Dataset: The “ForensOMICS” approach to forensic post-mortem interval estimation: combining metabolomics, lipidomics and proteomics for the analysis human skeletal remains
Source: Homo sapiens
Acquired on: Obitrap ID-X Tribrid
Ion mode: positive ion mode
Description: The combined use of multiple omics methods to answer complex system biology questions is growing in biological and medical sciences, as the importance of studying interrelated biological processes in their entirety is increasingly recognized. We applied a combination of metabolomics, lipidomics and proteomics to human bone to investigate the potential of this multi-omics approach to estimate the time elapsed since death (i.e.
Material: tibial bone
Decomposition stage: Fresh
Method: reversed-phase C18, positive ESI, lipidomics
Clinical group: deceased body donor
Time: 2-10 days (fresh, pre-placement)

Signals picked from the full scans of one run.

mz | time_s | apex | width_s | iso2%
917.874 | 818 | 5.4e5 | 9 | -
841.764 | 818 | 5.1e5 | 5 | 16
846.756 | 819 | 4.5e5 | 2 | -
810.793 | 821 | 6.9e5 | 6 | 18
901.806 | 826 | 1.6e6 | 2 | -
849.775 | 826 | 9.3e5 | 3 | -
851.789 | 826 | 5.2e5 | 3 | -
958.882 | 828 | 1.2e6 | 6 | -
986.912 | 828 | 5.9e5 | 6 | 25
984.897 | 828 | 4.8e5 | 5 | -
648.464 | 828 | 4.5e5 | 56 | -
960.896 | 829 | 2.5e6 | 6 | 22
937.821 | 829 | 4.2e5 | 5 | -
709.517 | 829 | 3.7e5 | 45 | -
850.785 | 830 | 1.2e6 | 5 | -
822.756 | 830 | 6.4e5 | 3 | -
621.772 | 830 | 4.2e5 | 6 | -
911.806 | 831 | 7.5e5 | 6 | 30
880.834 | 832 | 1.6e6 | 6 | 22
378.360 | 835 | 4.9e5 | 69 | -
850.785 | 837 | 2.7e6 | 2 | 16
872.772 | 837 | 2.6e6 | 2 | -
898.788 | 837 | 2.0e6 | 2 | -
928.834 | 837 | 1.7e6 | 3 | -
822.756 | 837 | 1.6e6 | 2 | 22
930.849 | 837 | 1.5e6 | 4 | -
846.756 | 837 | 1.4e6 | 3 | -
932.793 | 837 | 1.1e6 | 3 | -
906.772 | 837 | 1.0e6 | 2 | 30
879.743 | 837 | 9.3e5 | 2 | -
905.760 | 837 | 7.9e5 | 3 | -
926.818 | 837 | 7.5e5 | 2 | -
881.759 | 837 | 6.6e5 | 2 | -
820.741 | 837 | 5.8e5 | 3 | -
916.797 | 837 | 4.6e5 | 2 | -
862.787 | 837 | 4.0e5 | 5 | -
853.728 | 837 | 3.8e5 | 4 | -
568.736 | 837 | 3.7e5 | 13 | -
848.772 | 841 | 2.7e6 | 2 | -
850.785 | 841 | 1.7e6 | 2 | -
928.834 | 841 | 1.3e6 | 2 | -
898.787 | 841 | 1.1e6 | 2 | -
822.756 | 841 | 9.5e5 | 2 | -
846.756 | 841 | 7.5e5 | 2 | -
879.742 | 841 | 6.8e5 | 2 | -
927.820 | 841 | 3.9e5 | 3 | -
876.802 | 845 | 3.0e6 | 4 | -
902.817 | 845 | 2.9e6 | 4 | -
900.803 | 845 | 2.7e6 | 3 | -
848.771 | 845 | 1.6e6 | 3 | -
872.772 | 845 | 1.5e6 | 3 | -
932.792 | 845 | 1.2e6 | 2 | -
898.787 | 845 | 1.1e6 | 3 | -
850.785 | 845 | 1.1e6 | 3 | -
906.774 | 845 | 9.1e5 | 3 | -
846.756 | 845 | 8.3e5 | 3 | -
905.837 | 845 | 7.9e5 | 4 | -
930.777 | 845 | 6.9e5 | 2 | -
905.761 | 845 | 5.3e5 | 4 | -
822.756 | 845 | 5.3e5 | 3 | -
879.744 | 845 | 5.0e5 | 3 | -
929.837 | 845 | 4.9e5 | 4 | -
820.740 | 845 | 4.6e5 | 4 | -
916.797 | 845 | 4.5e5 | 2 | -
914.781 | 845 | 3.9e5 | 3 | -
890.855 | 847 | 1.2e6 | 5 | -
918.886 | 847 | 4.8e5 | 6 | -
864.839 | 848 | 1.5e6 | 6 | 25
838.824 | 848 | 3.8e5 | 5 | -
939.773 | 855 | 3.0e6 | 4 | -
958.808 | 855 | 3.0e6 | 9 | -
421.354 | 855 | 3.0e6 | 2 | -
363.312 | 855 | 3.0e6 | 4 | -
620.440 | 855 | 2.9e6 | 3 | -
702.502 | 855 | 2.9e6 | 2 | -
843.586 | 855 | 2.9e6 | 2 | -
850.712 | 855 | 2.9e6 | 3 | -
790.657 | 855 | 2.8e6 | 3 | -
438.345 | 855 | 2.7e6 | 3 | -
535.402 | 855 | 2.7e6 | 2 | -
851.716 | 855 | 2.6e6 | 4 | -
866.102 | 855 | 2.6e6 | 4 | -
880.617 | 855 | 2.6e6 | 2 | -
700.559 | 855 | 2.6e6 | 2 | -
1184.848 | 855 | 2.6e6 | 2 | -
944.758 | 855 | 2.6e6 | 4 | -
992.850 | 855 | 2.5e6 | 4 | -
408.370 | 855 | 2.5e6 | 2 | -
554.429 | 855 | 2.5e6 | 3 | -
941.798 | 855 | 2.5e6 | 3 | -
910.752 | 855 | 2.5e6 | 4 | -
884.737 | 855 | 2.4e6 | 4 | -
532.387 | 855 | 2.4e6 | 3 | -
612.558 | 855 | 2.3e6 | 3 | -
505.392 | 855 | 2.3e6 | 3 | -
954.779 | 855 | 2.3e6 | 3 | -
923.641 | 855 | 2.3e6 | 2 | -
927.821 | 855 | 2.3e6 | 6 | -
926.747 | 855 | 2.3e6 | 4 | -
598.455 | 855 | 2.3e6 | 3 | -
964.783 | 855 | 2.2e6 | 3 | -
642.482 | 855 | 2.2e6 | 3 | -
488.360 | 855 | 2.1e6 | 2 | -
632.635 | 855 | 2.1e6 | 3 | -
746.529 | 855 | 2.1e6 | 3 | -
1008.846 | 855 | 2.0e6 | 4 | -
603.536 | 855 | 2.0e6 | 3 | -
612.507 | 855 | 2.0e6 | 3 | -
940.793 | 855 | 2.0e6 | 4 | -
864.627 | 855 | 1.9e6 | 2 | -
592.422 | 855 | 1.9e6 | 3 | -
888.115 | 855 | 1.9e6 | 4 | -
824.766 | 855 | 1.8e6 | 6 | -
548.395 | 855 | 1.8e6 | 2 | -
780.674 | 855 | 1.8e6 | 3 | -
936.745 | 855 | 1.8e6 | 4 | -
519.044 | 855 | 1.8e6 | 2 | -
869.726 | 855 | 1.8e6 | 7 | -
834.720 | 855 | 1.8e6 | 7 | -
466.376 | 855 | 1.7e6 | 2 | -
810.680 | 855 | 1.7e6 | 3 | -
575.505 | 855 | 1.7e6 | 3 | -
542.428 | 855 | 1.7e6 | 3 | -
972.788 | 855 | 1.7e6 | 3 | -
860.774 | 855 | 1.7e6 | 4 | -
498.403 | 855 | 1.7e6 | 4 | -
391.344 | 855 | 1.7e6 | 2 | -
804.607 | 855 | 1.7e6 | 4 | -
369.354 | 855 | 1.6e6 | 3 | -
656.534 | 855 | 1.6e6 | 4 | -
508.459 | 855 | 1.6e6 | 4 | -
513.891 | 855 | 1.6e6 | 2 | -
804.571 | 855 | 1.6e6 | 3 | -
622.616 | 855 | 1.6e6 | 4 | -
408.334 | 855 | 1.6e6 | 3 | -
596.512 | 855 | 1.6e6 | 5 | -
444.335 | 855 | 1.6e6 | 5 | -
943.816 | 855 | 1.5e6 | 4 | -
962.768 | 855 | 1.5e6 | 4 | -
563.404 | 855 | 1.5e6 | 2 | -
766.694 | 855 | 1.5e6 | 3 | -
836.735 | 855 | 1.5e6 | 4 | -
452.324 | 855 | 1.5e6 | 4 | -
630.480 | 855 | 1.5e6 | 5 | -
568.481 | 855 | 1.4e6 | 4 | -
407.339 | 855 | 1.4e6 | 5 | -
601.521 | 855 | 1.4e6 | 4 | -
1006.830 | 855 | 1.4e6 | 6 | -
432.282 | 855 | 1.4e6 | 2 | -
984.827 | 855 | 1.4e6 | 4 | -
510.403 | 855 | 1.4e6 | 4 | -
825.699 | 855 | 1.3e6 | 4 | -
740.643 | 855 | 1.3e6 | 3 | -
730.535 | 855 | 1.3e6 | 4 | -
863.793 | 855 | 1.3e6 | 4 | -
790.695 | 855 | 1.3e6 | 4 | -
764.680 | 855 | 1.3e6 | 4 | -
778.659 | 855 | 1.3e6 | 8 | -
651.458 | 855 | 1.3e6 | 2 | -
686.507 | 855 | 1.3e6 | 3 | -
886.787 | 855 | 1.2e6 | 4 | -
832.705 | 855 | 1.2e6 | 9 | -
621.772 | 855 | 1.1e6 | 2 | -
553.727 | 855 | 1.1e6 | 3 | -
466.412 | 855 | 1.1e6 | 2 | -
583.077 | 855 | 1.1e6 | 3 | -
636.782 | 855 | 1.1e6 | 2 | -
827.714 | 855 | 1.1e6 | 4 | -
524.455 | 855 | 1.0e6 | 4 | -
465.380 | 855 | 1.0e6 | 2 | -
834.758 | 855 | 1.0e6 | 4 | -
578.416 | 855 | 1.0e6 | 2 | -
818.690 | 855 | 9.9e5 | 4 | -
1037.779 | 857 | 2.9e6 | 4 | -
911.736 | 857 | 2.2e6 | 3 | -
895.742 | 857 | 1.9e6 | 4 | -
905.702 | 857 | 1.8e6 | 2 | -
1053.774 | 857 | 1.8e6 | 3 | -
938.764 | 857 | 1.7e6 | 4 | -
760.582 | 857 | 1.5e6 | 3 | -
1141.827 | 857 | 1.4e6 | 4 | -
945.656 | 857 | 1.4e6 | 4 | -
822.578 | 857 | 1.3e6 | 3 | -
991.841 | 857 | 1.2e6 | 6 | -
378.333 | 857 | 1.1e6 | 3 | -
893.724 | 857 | 1.0e6 | 4 | -
453.401 | 857 | 1.0e6 | 3 | -
789.616 | 857 | 8.3e5 | 5 | -
443.337 | 857 | 7.0e5 | 4 | -
577.521 | 857 | 6.5e5 | 2 | -
762.663 | 857 | 5.8e5 | 4 | -
510.439 | 857 | 5.7e5 | 4 | -
476.309 | 857 | 5.6e5 | 2 | -
962.836 | 858 | 6.8e5 | 9 | -
934.882 | 858 | 4.0e5 | 5 | -
944.828 | 859 | 1.3e6 | 9 | -
809.672 | 859 | 1.1e6 | 4 | -
550.420 | 859 | 7.0e5 | 5 | -
607.765 | 859 | 5.3e5 | 5 | -
636.447 | 859 | 5.1e5 | 3 | -
910.718 | 859 | 4.6e5 | 3 | -
500.381 | 859 | 4.4e5 | 9 | -
880.823 | 859 | 4.0e5 | 5 | -
598.087 | 859 | 3.8e5 | 3 | -
491.878 | 859 | 3.7e5 | 8 | -
1124.828 | 860 | 2.9e6 | 2 | -
879.614 | 860 | 2.6e6 | 2 | -
860.735 | 860 | 2.4e6 | 2 | -
876.727 | 860 | 2.2e6 | 2 | -
1037.778 | 860 | 2.0e6 | 2 | -
964.717 | 860 | 1.9e6 | 2 | -
1081.804 | 860 | 1.9e6 | 2 | -
954.778 | 860 | 1.9e6 | 2 | -
1096.797 | 860 | 1.8e6 | 2 | -
944.758 | 860 | 1.8e6 | 6 | -
1052.769 | 860 | 1.8e6 | 2 | -
1008.743 | 860 | 1.8e6 | 2 | -
1184.849 | 860 | 1.6e6 | 2 | -
949.724 | 860 | 1.6e6 | 2 | -
858.605 | 860 | 1.6e6 | 2 | -
865.770 | 860 | 1.5e6 | 3 | -
1140.823 | 860 | 1.4e6 | 2 | -
964.781 | 860 | 1.3e6 | 3 | -
744.586 | 860 | 1.2e6 | 3 | -
483.378 | 860 | 1.0e6 | 7 | -
966.796 | 860 | 9.0e5 | 9 | -
918.739 | 860 | 8.5e5 | 3 | -
796.738 | 860 | 7.8e5 | 5 | -
622.107 | 860 | 7.6e5 | 9 | -
937.825 | 860 | 6.8e5 | 5 | -
646.616 | 860 | 5.8e5 | 5 | -
765.682 | 860 | 5.6e5 | 4 | -
858.759 | 860 | 5.5e5 | 5 | -
767.698 | 860 | 4.7e5 | 5 | -
509.701 | 860 | 4.4e5 | 3 | -
835.762 | 860 | 4.3e5 | 5 | -
862.751 | 862 | 3.0e6 | 2 | -
948.789 | 862 | 2.8e6 | 2 | -
845.745 | 862 | 2.7e6 | 3 | -
792.674 | 862 | 2.6e6 | 2 | -
922.774 | 862 | 2.6e6 | 3 | -
935.733 | 862 | 2.4e6 | 3 | -
864.767 | 862 | 2.3e6 | 3 | -
911.735 | 862 | 2.2e6 | 3 | -
919.818 | 862 | 2.2e6 | 2 | -
928.834 | 862 | 2.1e6 | 11 | -
950.805 | 862 | 2.0e6 | 2 | -
909.718 | 862 | 1.9e6 | 3 | -
926.817 | 862 | 1.8e6 | 9 | -
895.741 | 862 | 1.7e6 | 3 | -
920.753 | 862 | 1.6e6 | 2 | -
942.813 | 862 | 1.6e6 | 9 | -
939.769 | 862 | 1.6e6 | 2 | -
790.658 | 862 | 1.5e6 | 5 | -
957.796 | 862 | 1.5e6 | 2 | -
532.388 | 862 | 1.5e6 | 1 | -
919.739 | 862 | 1.4e6 | 3 | -
893.723 | 862 | 1.3e6 | 2 | -
862.789 | 862 | 1.2e6 | 3 | -
421.355 | 862 | 1.2e6 | 2 | -
954.778 | 862 | 1.1e6 | 3 | -
554.429 | 862 | 1.1e6 | 2 | -
804.571 | 862 | 1.1e6 | 3 | -
487.363 | 862 | 9.8e5 | 5 | -
443.337 | 862 | 9.2e5 | 3 | -
764.679 | 862 | 9.0e5 | 3 | -
632.637 | 862 | 7.6e5 | 4 | -
466.377 | 862 | 7.4e5 | 4 | -
933.716 | 862 | 7.0e5 | 3 | -
552.486 | 862 | 6.9e5 | 4 | -
429.321 | 862 | 6.3e5 | 5 | -
883.703 | 862 | 6.0e5 | 2 | -
816.644 | 862 | 2.9e6 | 1 | -
664.463 | 862 | 2.9e6 | 2 | -
924.795 | 862 | 2.9e6 | 3 | -
628.466 | 862 | 2.9e6 | 1 | -
794.726 | 862 | 2.8e6 | 3 | -
819.730 | 862 | 2.8e6 | 3 | -
540.413 | 862 | 2.8e6 | 2 | -
571.933 | 862 | 2.8e6 | 2 | -
1008.745 | 862 | 2.8e6 | 1 | -
766.658 | 862 | 2.8e6 | 2 | -
672.493 | 862 | 2.8e6 | 1 | -
920.691 | 862 | 2.6e6 | 1 | -
584.440 | 862 | 2.6e6 | 1 | -
1184.850 | 862 | 2.5e6 | 1 | -
716.555 | 862 | 2.5e6 | 1 | -
388.257 | 862 | 2.4e6 | 1 | -
922.671 | 862 | 2.4e6 | 4 | -
788.612 | 862 | 2.4e6 | 2 | -
787.671 | 862 | 2.3e6 | 4 | 25
946.773 | 862 | 2.3e6 | 3 | -
923.641 | 862 | 2.3e6 | 3 | -
832.639 | 862 | 2.3e6 | 1 | -
716.519 | 862 | 2.2e6 | 1 | -
432.283 | 862 | 2.1e6 | 2 | -
728.592 | 862 | 2.1e6 | 1 | -
616.461 | 862 | 2.0e6 | 2 | -
865.600 | 862 | 2.0e6 | 3 | -
921.757 | 862 | 2.0e6 | 3 | -
855.745 | 862 | 2.0e6 | 2 | -
864.628 | 862 | 1.9e6 | 3 | -
860.736 | 862 | 1.9e6 | 3 | -
744.587 | 862 | 1.9e6 | 1 | -
945.655 | 862 | 1.8e6 | 3 | -
760.544 | 862 | 1.8e6 | 2 | -
851.715 | 862 | 1.7e6 | 3 | -
684.565 | 862 | 1.7e6 | 1 | -
760.582 | 862 | 1.6e6 | 1 | -
476.309 | 862 | 1.6e6 | 3 | -
620.440 | 862 | 1.6e6 | 2 | -
782.653 | 862 | 1.5e6 | 3 | -
576.413 | 862 | 1.5e6 | 1 | -
577.747 | 862 | 1.4e6 | 2 | -
656.534 | 862 | 1.3e6 | 2 | -
887.613 | 862 | 1.3e6 | 5 | -
801.688 | 862 | 1.3e6 | 3 | -
700.560 | 862 | 1.3e6 | 3 | -
804.608 | 862 | 1.2e6 | 4 | -
909.626 | 862 | 1.2e6 | 5 | -
827.713 | 862 | 1.2e6 | 2 | -
548.730 | 862 | 1.2e6 | 2 | -
968.170 | 862 | 1.2e6 | 3 | -
825.699 | 862 | 1.2e6 | 2 | -
642.481 | 862 | 1.1e6 | 4 | -
640.539 | 862 | 1.1e6 | 3 | -
660.989 | 862 | 1.0e6 | 3 | -
568.403 | 862 | 1.0e6 | 3 | -
533.720 | 862 | 1.0e6 | 3 | -
607.097 | 862 | 1.0e6 | 2 | -
622.616 | 862 | 1.0e6 | 3 | -
528.411 | 862 | 1.0e6 | 2 | -
586.454 | 862 | 1.0e6 | 4 | -
598.455 | 862 | 9.8e5 | 2 | -
580.431 | 862 | 9.8e5 | 4 | -
488.362 | 862 | 9.7e5 | 3 | -
931.639 | 862 | 9.5e5 | 4 | -
752.519 | 862 | 9.2e5 | 3 | -
498.403 | 862 | 9.2e5 | 4 | -
510.403 | 862 | 9.1e5 | 3 | -
630.480 | 862 | 9.0e5 | 3 | -
542.428 | 862 | 8.9e5 | 4 | -
842.726 | 862 | 8.4e5 | 5 | -
558.420 | 862 | 8.3e5 | 3 | -
861.777 | 862 | 8.1e5 | 3 | -
836.772 | 862 | 7.1e5 | 3 | -
636.782 | 862 | 6.5e5 | 6 | -
643.529 | 862 | 6.1e5 | 4 | -
616.962 | 862 | 6.0e5 | 5 | -
539.051 | 863 | 7.7e5 | 4 | -
568.737 | 864 | 4.1e5 | 4 | -
916.797 | 868 | 2.9e6 | 3 | -
835.588 | 868 | 2.7e6 | 3 | -
820.741 | 868 | 2.5e6 | 3 | -
914.782 | 868 | 2.2e6 | 3 | -
822.755 | 868 | 2.1e6 | 3 | 24
890.781 | 868 | 2.1e6 | 3 | -
888.767 | 868 | 2.1e6 | 3 | -
870.756 | 868 | 2.0e6 | 3 | -
778.049 | 868 | 1.9e6 | 3 | -
896.772 | 868 | 1.7e6 | 3 | -
928.834 | 868 | 1.6e6 | 3 | -
857.601 | 868 | 1.6e6 | 3 | -
844.741 | 868 | 1.5e6 | 2 | -
703.542 | 868 | 1.4e6 | 3 | -
960.823 | 868 | 1.4e6 | 3 | -
834.617 | 868 | 1.3e6 | 4 | -
928.762 | 868 | 1.3e6 | 3 | -
818.725 | 868 | 1.3e6 | 3 | -
926.817 | 868 | 1.2e6 | 3 | -
1124.827 | 868 | 1.2e6 | 3 | 27
843.586 | 868 | 1.1e6 | 3 | -
1080.801 | 868 | 1.1e6 | 3 | -
1168.853 | 868 | 1.1e6 | 3 | 31
878.741 | 868 | 1.1e6 | 3 | -
958.808 | 868 | 1.1e6 | 3 | -
388.256 | 868 | 9.7e5 | 4 | -
886.751 | 868 | 9.5e5 | 2 | -
903.744 | 868 | 9.4e5 | 3 | -
912.767 | 868 | 9.3e5 | 3 | -
432.282 | 868 | 9.2e5 | 2 | -
920.690 | 868 | 8.7e5 | 3 | -
820.602 | 868 | 8.7e5 | 3 | -
650.647 | 868 | 8.3e5 | 2 | -
727.028 | 868 | 8.0e5 | 2 | -
950.805 | 868 | 7.9e5 | 3 | -
794.725 | 868 | 7.8e5 | 3 | -
922.775 | 868 | 7.5e5 | 3 | -
942.812 | 868 | 7.4e5 | 3 | -
1008.744 | 868 | 7.4e5 | 4 | -
792.710 | 868 | 7.4e5 | 3 | -
716.555 | 868 | 7.1e5 | 3 | -
948.788 | 868 | 6.9e5 | 3 | -
1140.822 | 868 | 6.9e5 | 3 | -
771.054 | 868 | 6.4e5 | 6 | -
614.450 | 868 | 6.4e5 | 3 | -
862.750 | 868 | 6.4e5 | 2 | -
956.794 | 868 | 6.3e5 | 3 | -
791.596 | 868 | 6.1e5 | 4 | -
792.672 | 868 | 5.9e5 | 3 | -
